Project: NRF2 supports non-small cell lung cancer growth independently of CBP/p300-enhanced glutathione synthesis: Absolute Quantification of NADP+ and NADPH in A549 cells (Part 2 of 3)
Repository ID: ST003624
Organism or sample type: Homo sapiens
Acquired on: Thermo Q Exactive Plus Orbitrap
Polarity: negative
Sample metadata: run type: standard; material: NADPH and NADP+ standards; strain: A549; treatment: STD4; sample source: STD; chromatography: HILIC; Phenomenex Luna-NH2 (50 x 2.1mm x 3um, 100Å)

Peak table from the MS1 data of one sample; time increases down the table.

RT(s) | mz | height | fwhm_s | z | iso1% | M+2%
637 | 61.988 | 1.0e6 | 5 | - | - | -
637 | 76.970 | 3.1e5 | 1 | - | - | -
637 | 175.043 | 1.1e6 | 8 | - | - | -
637 | 172.951 | 8.2e4 | 11 | - | - | -
637 | 216.980 | 2.6e4 | 11 | - | - | -
638 | 94.981 | 1.1e6 | 7 | - | - | -
638 | 156.944 | 1.0e6 | 6 | - | - | -
638 | 132.982 | 4.4e5 | 1 | - | - | -
639 | 141.000 | 2.8e4 | 2 | - | - | -
639 | 217.031 | 2.6e4 | 14 | - | - | -
639 | 172.966 | 6.6e4 | 13 | - | - | -
639 | 73.030 | 4.4e5 | 7 | - | - | -
639 | 299.013 | 3.5e4 | 2 | - | - | -
640 | 173.962 | 2.9e4 | 6 | - | - | -
641 | 141.002 | 3.2e4 | 9 | - | - | -
641 | 216.972 | 2.6e4 | 14 | - | - | -
641 | 155.947 | 1.5e6 | 5 | - | - | -
641 | 172.966 | 5.6e4 | 2 | - | - | -
643 | 132.982 | 4.5e5 | 4 | - | - | -
643 | 141.012 | 3.1e5 | 13 | - | - | -
643 | 73.030 | 4.0e5 | 2 | - | - | -
645 | 76.970 | 3.0e5 | 10 | - | - | -
645 | 216.982 | 3.5e4 | 6 | - | - | -
645 | 94.981 | 1.1e6 | 11 | - | - | -
645 | 172.951 | 7.6e4 | 11 | - | - | -
645 | 172.952 | 7.2e4 | 2 | - | - | -
646 | 155.947 | 1.5e6 | 2 | - | - | -
646 | 175.043 | 1.0e6 | 2 | - | - | -
646 | 61.988 | 9.8e5 | 9 | - | - | -
646 | 173.962 | 2.8e4 | 1 | - | - | -
646 | 73.030 | 4.1e5 | 2 | - | - | -
646 | 243.034 | 5.2e4 | 2 | - | - | -
647 | 132.982 | 4.6e5 | 7 | - | - | -
647 | 99.007 | 2.2e5 | 8 | - | - | -
648 | 173.962 | 2.8e4 | 1 | - | - | -
648 | 141.028 | 4.4e4 | 12 | - | - | -
649 | 143.021 | 3.1e5 | 7 | - | - | -
649 | 172.966 | 6.9e4 | 9 | - | - | -
649 | 73.030 | 3.8e5 | 2 | - | - | -
650 | 155.002 | 4.2e5 | 30 | - | - | -
